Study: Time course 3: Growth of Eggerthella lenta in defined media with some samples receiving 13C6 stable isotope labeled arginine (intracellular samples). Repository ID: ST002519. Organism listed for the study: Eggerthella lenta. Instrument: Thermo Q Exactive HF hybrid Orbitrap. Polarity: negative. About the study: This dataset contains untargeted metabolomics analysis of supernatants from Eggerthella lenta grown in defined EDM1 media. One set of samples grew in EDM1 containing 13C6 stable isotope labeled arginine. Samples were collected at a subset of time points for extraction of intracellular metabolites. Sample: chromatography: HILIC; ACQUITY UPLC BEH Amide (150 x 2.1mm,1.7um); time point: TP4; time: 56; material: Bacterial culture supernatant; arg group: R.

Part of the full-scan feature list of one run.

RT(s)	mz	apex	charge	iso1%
281	161.885	2.5e4	-	-
282	185.013	2.4e4	-	-
282	318.095	1.5e4	-	-
282	301.104	1.4e4	-	-
282	187.981	1.2e4	-	-
282	245.895	1.6e5	-	-
282	195.906	1.4e5	-	-
282	151.007	2.6e4	-	-
282	315.175	2.1e4	-	-
282	192.933	2.0e4	-	-
282	263.920	1.9e4	-	-
282	60.475	1.6e4	-	-
282	149.913	1.5e4	-	-
282	150.934	1.3e4	-	-
282	197.808	1.3e4	-	-
283	140.986	6.0e4	-	-
283	165.023	4.2e4	-	-
283	100.953	1.9e4	-	-
283	90.999	1.7e4	-	-
283	219.930	1.5e4	-	-
283	352.853	1.3e4	-	-
284	91.008	1.8e4	-	-
284	145.014	1.4e4	-	-
285	214.937	3.3e4	-	-
285	216.935	1.3e4	-	-
286	207.931	3.3e4	-	-
287	159.078	2.1e4	-	-
287	185.896	1.5e4	-	-
287	260.916	1.5e4	-	-
288	90.988	5.3e4	-	-
288	214.821	3.0e4	-	-
288	190.879	3.0e4	-	-
288	146.906	2.2e4	-	-
288	342.987	1.9e4	-	-
288	91.000	1.6e4	-	-
288	337.862	1.5e4	-	-
288	328.079	1.5e4	-	-
288	200.093	1.3e4	-	-
288	279.039	8.4e4	-	-
288	357.055	7.5e4	1	13
